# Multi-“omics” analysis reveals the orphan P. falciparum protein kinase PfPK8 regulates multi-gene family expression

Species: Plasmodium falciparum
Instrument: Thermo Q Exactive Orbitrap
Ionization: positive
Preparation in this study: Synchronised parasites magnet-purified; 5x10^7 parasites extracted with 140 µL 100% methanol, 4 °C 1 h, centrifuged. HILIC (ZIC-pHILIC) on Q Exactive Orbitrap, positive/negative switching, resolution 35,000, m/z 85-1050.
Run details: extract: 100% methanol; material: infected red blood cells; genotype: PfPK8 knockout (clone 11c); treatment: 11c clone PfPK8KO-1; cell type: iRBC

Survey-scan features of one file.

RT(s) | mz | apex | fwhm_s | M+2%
562 | 104.107 | 1.4e5 | 11 | -
563 | 734.569 | 6.9e5 | 10 | -
563 | 255.146 | 4.0e5 | 17 | -
563 | 245.149 | 2.4e5 | 21 | -
564 | 221.095 | 2.2e5 | 22 | -
565 | 340.216 | 3.8e5 | 7 | -
565 | 451.197 | 2.2e5 | 18 | -
566 | 414.234 | 8.3e5 | 21 | -
566 | 300.204 | 5.2e5 | 9 | -
566 | 234.133 | 4.4e5 | 7 | -
566 | 248.150 | 2.2e5 | 23 | -
567 | 1193.500 | 4.7e5 | 13 | -
567 | 339.252 | 3.4e5 | 11 | -
568 | 413.289 | 9.5e5 | 9 | -
569 | 239.014 | 1.0e6 | 18 | -
569 | 219.097 | 8.1e5 | 16 | -
569 | 240.082 | 7.7e5 | 15 | -
569 | 477.317 | 5.7e5 | 13 | -
569 | 250.119 | 5.6e5 | 10 | -
570 | 101.071 | 1.7e5 | 7 | -
571 | 239.002 | 9.6e5 | 16 | -
571 | 652.333 | 5.8e5 | 13 | -
571 | 113.107 | 2.2e5 | 17 | -
571 | 246.145 | 1.8e5 | 9 | -
572 | 1073.952 | 6.3e5 | 16 | -
572 | 1112.468 | 5.6e5 | 9 | -
572 | 356.257 | 2.8e5 | 9 | -
572 | 250.188 | 2.0e5 | 6 | -
573 | 477.110 | 1.0e6 | 8 | -
573 | 1113.468 | 9.0e5 | 4 | -
573 | 956.403 | 7.7e5 | 24 | -
573 | 656.301 | 2.8e5 | 5 | -
573 | 216.159 | 2.4e5 | 4 | -
573 | 243.105 | 2.2e5 | 16 | -
573 | 137.046 | 6.5e5 | 7 | -
573 | 1192.159 | 3.4e5 | 6 | -
573 | 224.128 | 1.8e5 | 10 | -
574 | 239.008 | 1.4e6 | 9 | -
574 | 239.208 | 9.4e5 | 9 | -
574 | 1083.442 | 2.4e5 | 7 | -
574 | 131.118 | 2.2e5 | 30 | -
575 | 239.196 | 1.1e6 | 9 | -
575 | 114.055 | 1.4e5 | 5 | -
576 | 136.062 | 8.0e5 | 10 | -
576 | 225.098 | 5.4e5 | 10 | -
576 | 277.230 | 5.0e5 | 23 | -
576 | 1193.003 | 2.7e5 | 17 | -
577 | 235.689 | 6.5e5 | 7 | -
577 | 1113.133 | 5.6e5 | 11 | -
578 | 477.092 | 6.8e5 | 14 | -
578 | 88.075 | 5.6e5 | 6 | -
579 | 477.116 | 1.3e6 | 7 | -
579 | 1191.500 | 1.1e6 | 46 | -
580 | 1073.452 | 1.3e6 | 12 | -
581 | 166.050 | 1.9e5 | 4 | -
582 | 239.051 | 6.7e5 | 24 | -
582 | 476.927 | 3.7e5 | 13 | -
582 | 169.086 | 2.8e5 | 24 | -
582 | 144.138 | 2.1e5 | 15 | -
583 | 356.255 | 4.6e5 | 6 | -
584 | 177.127 | 5.3e5 | 5 | -
584 | 477.474 | 4.4e5 | 5 | -
584 | 477.335 | 3.5e5 | 8 | -
585 | 1193.503 | 2.9e5 | 8 | -
587 | 477.316 | 7.5e5 | 7 | -
587 | 235.689 | 5.4e5 | 5 | -
587 | 1074.450 | 4.7e5 | 7 | -
587 | 1191.834 | 5.4e5 | 7 | -
587 | 1033.101 | 4.7e5 | 20 | -
588 | 789.620 | 5.3e5 | 16 | -
588 | 845.342 | 3.2e5 | 7 | -
589 | 835.853 | 9.4e5 | 5 | -
589 | 149.023 | 8.6e5 | 16 | -
589 | 1073.952 | 8.4e5 | 15 | -
589 | 413.290 | 8.3e5 | 6 | -
589 | 331.254 | 7.1e5 | 15 | -
589 | 161.096 | 5.5e5 | 4 | -
589 | 697.542 | 4.3e5 | 15 | -
589 | 284.330 | 2.8e5 | 17 | -
589 | 242.115 | 2.7e5 | 9 | -
589 | 923.900 | 2.7e5 | 7 | -
590 | 258.279 | 1.2e6 | 46 | -
590 | 681.518 | 8.6e5 | 5 | -
590 | 88.075 | 6.9e5 | 12 | -
590 | 753.259 | 6.8e5 | 15 | -
590 | 1271.198 | 2.3e5 | 9 | -
591 | 477.298 | 1.5e6 | 8 | -
592 | 374.236 | 7.5e5 | 31 | -
592 | 964.392 | 5.9e5 | 6 | -
592 | 469.338 | 5.5e5 | 6 | -
592 | 221.096 | 2.4e5 | 26 | -
592 | 734.569 | 2.2e5 | 9 | -
593 | 279.160 | 2.9e5 | 7 | -
594 | 402.267 | 4.6e5 | 20 | -
595 | 419.203 | 5.5e5 | 19 | -
596 | 88.075 | 5.6e5 | 5 | -
596 | 235.689 | 4.7e5 | 21 | -
596 | 477.479 | 3.7e5 | 14 | -
597 | 239.153 | 1.2e6 | 5 | -
597 | 805.348 | 5.0e5 | 10 | -
597 | 299.220 | 2.7e5 | 10 | -
597 | 599.403 | 2.2e5 | 10 | -
597 | 954.902 | 1.2e6 | 17 | -
597 | 508.415 | 9.9e5 | 39 | -
597 | 179.106 | 4.9e5 | 6 | -
597 | 356.256 | 2.8e5 | 18 | -
598 | 200.098 | 1.2e6 | 5 | -
598 | 477.299 | 1.2e6 | 5 | -
598 | 739.285 | 2.7e5 | 13 | -
600 | 923.398 | 8.4e5 | 12 | -
600 | 893.393 | 6.0e5 | 7 | -
601 | 244.154 | 2.0e5 | 8 | -
602 | 685.300 | 1.2e6 | 5 | -
602 | 240.136 | 9.2e5 | 3 | -
602 | 249.109 | 6.8e5 | 5 | -
602 | 478.280 | 4.4e5 | 5 | -
602 | 242.115 | 3.3e5 | 16 | -
602 | 348.257 | 2.6e5 | 8 | -
603 | 804.350 | 1.3e6 | 12 | -
603 | 923.899 | 7.3e5 | 10 | -
603 | 790.558 | 2.4e5 | 6 | -
605 | 239.014 | 1.5e6 | 7 | -
605 | 231.171 | 5.6e5 | 9 | -
605 | 1042.449 | 2.4e5 | 14 | -
605 | 104.071 | 2.0e5 | 6 | -
606 | 137.055 | 1.4e6 | 4 | -
606 | 239.159 | 8.4e5 | 10 | -
607 | 747.571 | 3.2e5 | 8 | -
608 | 137.028 | 2.5e5 | 7 | -
608 | 138.043 | 1.3e6 | 12 | -
609 | 268.191 | 6.5e5 | 7 | -
609 | 241.154 | 6.2e5 | 4 | -
609 | 451.197 | 5.7e5 | 21 | -
609 | 271.319 | 5.3e5 | 26 | -
609 | 1272.202 | 2.6e5 | 11 | -
609 | 549.747 | 2.5e5 | 13 | -
610 | 229.155 | 5.1e5 | 8 | -
611 | 341.764 | 7.6e5 | 16 | -
612 | 1192.830 | 3.3e5 | 5 | -
613 | 217.118 | 1.2e6 | 30 | -
613 | 1192.163 | 6.9e5 | 5 | -
613 | 148.060 | 3.0e5 | 19 | -
614 | 100.076 | 1.3e6 | 29 | -
614 | 880.380 | 9.7e5 | 12 | -
614 | 797.842 | 7.7e5 | 5 | -
614 | 241.075 | 7.7e5 | 6 | -
614 | 761.588 | 3.0e5 | 16 | -
615 | 177.127 | 5.9e5 | 6 | -
618 | 88.076 | 8.5e5 | 8 | -
619 | 128.071 | 1.2e6 | 15 | -
620 | 478.281 | 1.3e6 | 13 | -
620 | 213.099 | 7.4e5 | 7 | -
622 | 1033.437 | 7.6e5 | 8 | -
623 | 1271.531 | 8.6e5 | 7 | -
624 | 1193.004 | 1.0e6 | 4 | -
624 | 105.933 | 4.4e5 | 15 | -
625 | 112.050 | 7.7e5 | 11 | -
626 | 239.159 | 1.4e6 | 11 | -
626 | 1271.205 | 8.7e5 | 14 | -
626 | 239.166 | 6.1e5 | 7 | -
627 | 1112.133 | 9.4e5 | 13 | -
627 | 471.374 | 8.7e5 | 13 | -
628 | 466.197 | 8.2e5 | 7 | -
628 | 1112.801 | 1.5e6 | 9 | -
628 | 478.135 | 1.5e6 | 15 | -
629 | 681.517 | 1.3e6 | 10 | -
629 | 194.118 | 3.9e5 | 8 | -
630 | 1073.951 | 1.5e6 | 22 | -
630 | 957.402 | 4.3e5 | 5 | -
631 | 1033.103 | 1.3e6 | 8 | -
631 | 1191.834 | 1.2e6 | 17 | -
632 | 152.037 | 1.5e6 | 15 | -
632 | 105.933 | 1.1e6 | 12 | -
632 | 106.045 | 4.0e5 | 12 | -
633 | 696.539 | 1.3e6 | 7 | -
633 | 1112.468 | 1.1e6 | 6 | -
633 | 88.075 | 1.1e6 | 6 | -
633 | 738.287 | 4.0e5 | 5 | -
634 | 1193.502 | 1.4e6 | 17 | -
634 | 1192.001 | 1.4e6 | 18 | -
634 | 113.107 | 4.1e5 | 20 | -
637 | 1033.437 | 1.1e6 | 10 | -
637 | 1271.534 | 7.6e5 | 10 | -
637 | 1271.868 | 4.2e5 | 5 | -
638 | 239.209 | 1.2e6 | 7 | -
638 | 455.217 | 1.1e6 | 16 | -
639 | 239.195 | 1.2e6 | 5 | -
639 | 88.075 | 7.1e5 | 4 | -
640 | 284.164 | 6.4e5 | 24 | -
641 | 847.401 | 7.4e5 | 6 | -
641 | 148.060 | 3.1e5 | 8 | -
641 | 221.096 | 2.1e5 | 5 | -
642 | 228.179 | 5.3e5 | 200 | -
643 | 964.892 | 4.2e5 | 4 | -
644 | 243.170 | 1.1e6 | 209 | -
644 | 86.096 | 1.0e6 | 5 | -
644 | 508.414 | 7.1e5 | 8 | -
644 | 177.127 | 5.4e5 | 211 | -
644 | 713.321 | 5.0e5 | 6 | -
644 | 780.850 | 3.8e5 | 5 | -
645 | 846.399 | 1.4e6 | 6 | -
645 | 372.249 | 7.4e5 | 243 | -
645 | 499.242 | 5.8e5 | 10 | -
645 | 753.256 | 5.7e5 | 7 | -
645 | 144.138 | 5.2e5 | 124 | -
645 | 228.269 | 3.9e5 | 6 | -
645 | 678.347 | 3.9e5 | 7 | -
645 | 697.539 | 3.6e5 | 11 | -
645 | 845.343 | 3.6e5 | 4 | -
645 | 161.096 | 3.3e5 | 6 | -
645 | 227.677 | 2.8e5 | 8 | -
646 | 515.160 | 9.6e5 | 8 | -
646 | 247.166 | 4.8e5 | 118 | -
646 | 462.349 | 4.2e5 | 20 | -
646 | 251.164 | 3.3e5 | 8 | -
646 | 526.374 | 3.1e5 | 7 | -
647 | 132.112 | 1.5e6 | 4 | -
647 | 128.071 | 1.4e6 | 247 | -
647 | 556.265 | 7.0e5 | 12 | -
647 | 340.303 | 5.7e5 | 11 | -
647 | 719.541 | 4.3e5 | 74 | -
647 | 224.128 | 3.9e5 | 7 | -
647 | 172.170 | 3.0e5 | 39 | -
648 | 370.150 | 3.1e5 | 8 | -
648 | 409.211 | 1.3e5 | 5 | -
649 | 145.097 | 1.3e6 | 122 | -
649 | 146.081 | 6.8e5 | 73 | -
649 | 734.568 | 3.8e5 | 47 | -
649 | 87.100 | 3.0e5 | 12 | -
649 | 100.112 | 2.8e5 | 5 | -
649 | 244.264 | 2.5e5 | 24 | -
649 | 232.154 | 2.2e5 | 34 | -
649 | 132.061 | 1.9e5 | 5 | -
649 | 277.062 | 1.4e6 | 24 | -
649 | 760.585 | 1.1e6 | 49 | -
649 | 788.614 | 9.1e5 | 50 | -
649 | 122.096 | 4.7e5 | 149 | -
649 | 221.092 | 3.3e5 | 12 | -
649 | 253.121 | 2.9e5 | 9 | -
649 | 173.129 | 2.4e5 | 8 | -
649 | 123.080 | 1.7e5 | 7 | -
650 | 529.169 | 8.8e5 | 8 | -
650 | 132.118 | 4.0e5 | 7 | -
650 | 124.087 | 3.8e5 | 149 | -
650 | 441.344 | 2.1e5 | 11 | -
650 | 356.755 | 1.8e5 | 6 | -
650 | 557.267 | 1.6e5 | 8 | -
651 | 422.178 | 9.2e5 | 14 | -
651 | 718.538 | 9.2e5 | 113 | -
651 | 622.286 | 8.0e5 | 13 | -
651 | 154.084 | 5.9e5 | 13 | -
651 | 239.126 | 5.8e5 | 10 | -
651 | 276.119 | 5.3e5 | 12 | -
651 | 402.268 | 4.7e5 | 109 | -
651 | 537.169 | 4.5e5 | 8 | -
651 | 166.086 | 4.0e5 | 20 | -
651 | 545.142 | 4.0e5 | 10 | -
651 | 271.319 | 3.3e5 | 30 | -
651 | 790.558 | 3.2e5 | 127 | -
651 | 244.173 | 2.0e5 | 7 | -
651 | 758.568 | 1.9e5 | 13 | -
651 | 133.072 | 1.9e5 | 9 | -
651 | 138.043 | 1.9e5 | 8 | -
651 | 196.105 | 1.8e5 | 8 | -
651 | 161.081 | 1.5e5 | 4 | -
652 | 171.149 | 1.1e6 | 50 | -
652 | 171.113 | 9.8e5 | 86 | -
652 | 307.044 | 8.9e5 | 12 | -
652 | 746.569 | 8.9e5 | 109 | -
652 | 813.684 | 8.2e5 | 29 | -
652 | 211.593 | 5.9e5 | 9 | -
652 | 319.170 | 5.1e5 | 14 | -
652 | 559.151 | 4.4e5 | 10 | -
652 | 348.257 | 3.9e5 | 51 | -
652 | 455.250 | 3.6e5 | 25 | -
652 | 744.553 | 3.5e5 | 47 | -
652 | 133.099 | 3.3e5 | 12 | -
652 | 343.190 | 2.8e5 | 9 | -
652 | 515.225 | 2.8e5 | 10 | -
652 | 230.114 | 2.4e5 | 31 | -
652 | 276.195 | 2.4e5 | 9 | -
652 | 297.145 | 2.3e5 | 9 | -
652 | 405.806 | 2.2e5 | 6 | -
652 | 442.256 | 2.2e5 | 18 | -
652 | 101.071 | 2.1e5 | 12 | -
652 | 372.269 | 1.5e5 | 38 | -
652 | 598.418 | 1.5e5 | 10 | -
652 | 257.149 | 1.4e5 | 8 | -
653 | 291.070 | 1.1e6 | 12 | -
653 | 146.980 | 4.9e5 | 78 | -
653 | 413.790 | 3.4e5 | 35 | -
653 | 575.124 | 3.3e5 | 9 | -
653 | 787.668 | 3.0e5 | 20 | -
653 | 279.059 | 1.8e5 | 5 | -
653 | 462.851 | 1.7e5 | 26 | -
653 | 220.629 | 1.6e5 | 16 | -
653 | 810.602 | 1.4e5 | 9 | -
653 | 277.178 | 1.3e5 | 5 | -
654 | 790.626 | 2.2e5 | 22 | -
654 | 791.561 | 2.2e5 | 33 | -
654 | 732.553 | 2.0e5 | 12 | -
654 | 332.182 | 1.6e5 | 6 | -
654 | 283.126 | 1.5e5 | 6 | -
655 | 386.193 | 3.1e5 | 16 | -
655 | 260.169 | 1.4e5 | 6 | -
655 | 546.303 | 1.3e5 | 8 | -
656 | 417.198 | 2.1e5 | 22 | -
656 | 292.074 | 1.5e5 | 12 | -
657 | 349.265 | 8.3e5 | 22 | -
657 | 366.187 | 5.8e5 | 11 | -
657 | 231.170 | 3.8e5 | 126 | -
657 | 248.149 | 2.1e5 | 42 | -
657 | 158.154 | 2.1e5 | 24 | -
657 | 283.070 | 2.0e5 | 18 | -
657 | 203.103 | 1.9e5 | 14 | -
657 | 277.731 | 1.6e5 | 8 | -
657 | 348.756 | 1.5e5 | 16 | -
657 | 362.156 | 1.5e5 | 14 | -
657 | 334.260 | 1.4e5 | 15 | -
657 | 644.267 | 1.4e5 | 11 | -
657 | 220.118 | 1.4e5 | 6 | -
657 | 141.091 | 1.4e5 | 5 | -
657 | 163.075 | 1.3e5 | 6 | -
657 | 451.327 | 1.3e5 | 7 | -
658 | 235.093 | 1.1e6 | 18 | -
658 | 406.170 | 9.6e5 | 14 | -
658 | 815.699 | 8.6e5 | 47 | -
658 | 761.588 | 5.5e5 | 46 | -
658 | 762.597 | 5.0e5 | 51 | -
658 | 299.711 | 3.3e5 | 13 | -
658 | 200.201 | 3.1e5 | 113 | -
658 | 463.218 | 2.9e5 | 14 | -
658 | 217.082 | 2.5e5 | 12 | -
658 | 340.805 | 2.3e5 | 12 | -
658 | 372.151 | 2.2e5 | 7 | -
658 | 703.574 | 1.8e5 | 11 | -
658 | 462.232 | 1.8e5 | 9 | -
658 | 531.241 | 1.7e5 | 11 | -
658 | 334.186 | 1.7e5 | 26 | -
658 | 300.706 | 1.7e5 | 7 | -
658 | 378.212 | 1.6e5 | 38 | -
658 | 265.180 | 1.6e5 | 11 | -
658 | 195.122 | 1.6e5 | 11 | -
658 | 336.201 | 1.5e5 | 7 | -
658 | 362.217 | 1.5e5 | 12 | -
658 | 320.171 | 1.4e5 | 12 | -
658 | 269.194 | 1.3e5 | 10 | -
658 | 787.603 | 1.3e5 | 12 | -
659 | 194.085 | 1.8e5 | 22 | -
659 | 257.075 | 1.7e5 | 16 | -
660 | 166.050 | 5.4e5 | 108 | -
660 | 223.097 | 4.1e5 | 194 | -
660 | 150.076 | 4.1e5 | 4 | -
660 | 192.598 | 3.4e5 | 12 | -
660 | 340.205 | 2.7e5 | 17 | -
660 | 189.160 | 2.7e5 | 12 | -
660 | 280.139 | 2.4e5 | 16 | -
660 | 284.222 | 2.1e5 | 12 | -
660 | 145.134 | 1.6e5 | 19 | -
660 | 720.547 | 1.5e5 | 22 | -
660 | 143.070 | 1.4e5 | 8 | -
660 | 612.555 | 1.4e5 | 8 | -
660 | 150.027 | 1.4e5 | 12 | -
660 | 185.117 | 1.3e5 | 7 | -
661 | 422.144 | 3.6e5 | 15 | -
661 | 169.086 | 3.1e5 | 122 | -
661 | 300.203 | 3.1e5 | 16 | -
661 | 268.104 | 2.7e5 | 13 | -
661 | 114.055 | 2.6e5 | 21 | -
661 | 190.107 | 2.4e5 | 45 | -
661 | 199.071 | 2.2e5 | 12 | -
661 | 412.183 | 2.2e5 | 17 | -
661 | 206.139 | 1.7e5 | 7 | -
661 | 363.151 | 1.6e5 | 10 | -
661 | 716.521 | 1.2e5 | 5 | -
663 | 152.057 | 2.6e5 | 11 | -
664 | 461.164 | 3.3e5 | 14 | -
664 | 340.315 | 2.8e5 | 6 | -
664 | 340.224 | 2.8e5 | 8 | -
664 | 212.074 | 2.5e5 | 20 | -
664 | 340.717 | 1.7e5 | 18 | -
664 | 453.276 | 1.6e5 | 15 | -
664 | 399.190 | 1.5e5 | 10 | -
664 | 477.138 | 1.4e5 | 14 | -
664 | 212.122 | 1.4e5 | 7 | -
665 | 439.182 | 7.9e5 | 17 | -
665 | 245.149 | 2.6e5 | 33 | -
665 | 100.112 | 2.3e5 | 19 | -
665 | 412.711 | 1.9e5 | 13 | -
666 | 161.091 | 6.6e5 | 15 | -
666 | 221.113 | 2.8e5 | 25 | -
667 | 269.111 | 1.9e5 | 16 | -
667 | 882.604 | 1.6e5 | 20 | -
667 | 638.571 | 1.2e5 | 9 | -
669 | 247.129 | 7.6e5 | 18 | -
669 | 151.096 | 3.9e5 | 30 | -
669 | 132.065 | 3.0e5 | 11 | -
669 | 398.203 | 2.1e5 | 17 | -
669 | 133.086 | 2.0e5 | 19 | -
669 | 335.164 | 1.9e5 | 13 | -
